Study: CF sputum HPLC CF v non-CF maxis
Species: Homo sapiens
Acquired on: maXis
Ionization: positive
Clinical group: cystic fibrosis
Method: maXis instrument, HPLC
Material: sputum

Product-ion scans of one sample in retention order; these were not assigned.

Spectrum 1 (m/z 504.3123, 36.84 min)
```text
463.2639 / 513
462.2667 / 1956
461.2641 / 10000
443.2524 / 1032
381.2963 / 519
342.3062 / 759
341.3033 / 3042
195.0024 / 1333
164.0075 / 612
120.9652 / 836
```

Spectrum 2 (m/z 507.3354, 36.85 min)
```text
507.3294 / 10000
463.2722 / 183
462.2673 / 424
461.2625 / 1250
443.2524 / 249
342.3083 / 144
341.3046 / 352
195.0029 / 300
145.9962 / 136
120.9658 / 217
```

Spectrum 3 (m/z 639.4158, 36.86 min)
```text
639.4063 / 10000
554.3075 / 169
283.2590 / 250
255.2305 / 331
230.1119 / 169
226.9484 / 229
184.0730 / 250
183.9608 / 162
178.1186 / 182
138.0560 / 162
```

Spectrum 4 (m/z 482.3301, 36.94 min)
```text
480.5504 / 2189
342.3067 / 2544
341.3040 / 10000
311.3089 / 1501
310.3089 / 2468
247.2048 / 891
198.0497 / 764
173.0175 / 1145
155.0094 / 1196
121.0632 / 814
```

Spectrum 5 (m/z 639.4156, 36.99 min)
```text
637.4551 / 6830
369.2362 / 5609
367.2227 / 5854
311.3036 / 5854
299.2500 / 6099
283.2659 / 10000
226.9527 / 8047
213.1405 / 6340
158.9649 / 9265
117.0888 / 6830
```

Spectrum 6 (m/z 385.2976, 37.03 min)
```text
385.2918 / 10000
322.2438 / 299
246.1864 / 285
217.1041 / 1068
```

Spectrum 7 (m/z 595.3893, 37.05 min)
```text
595.3818 / 10000
593.4710 / 175
565.2859 / 70
509.2791 / 97
465.2472 / 64
291.2290 / 117
226.9464 / 100
200.1131 / 64
184.0685 / 83
104.1073 / 181
```

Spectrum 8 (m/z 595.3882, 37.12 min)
```text
595.3830 / 10000
593.4818 / 131
265.9525 / 137
264.2635 / 143
227.9665 / 125
226.9511 / 215
158.9618 / 143
133.0815 / 161
128.1465 / 143
104.1096 / 257
```

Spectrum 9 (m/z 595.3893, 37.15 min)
```text
595.3817 / 10000
592.4678 / 206
320.8695 / 245
291.2389 / 167
264.2627 / 142
164.1165 / 135
133.0860 / 142
106.1118 / 129
105.1086 / 193
104.1058 / 303
```

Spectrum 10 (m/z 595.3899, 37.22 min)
```text
593.1031 / 5937
553.3903 / 6561
367.1649 / 7502
303.2322 / 7190
289.1801 / 6878
215.1277 / 6561
184.0737 / 4688
158.9627 / 5312
133.0792 / 5937
104.1076 / 10000
```

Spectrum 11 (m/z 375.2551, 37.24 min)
```text
373.0011 / 6045
290.2065 / 2917
249.1072 / 10000
248.1102 / 2917
240.2273 / 3959
163.1272 / 5833
127.0617 / 4583
127.0369 / 4167
111.0401 / 3126
```

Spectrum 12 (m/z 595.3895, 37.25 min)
```text
595.3806 / 10000
593.4724 / 407
475.1627 / 374
298.9243 / 407
267.2704 / 374
263.1584 / 570
174.9460 / 374
157.0001 / 424
104.1068 / 928
99.1043 / 358
```
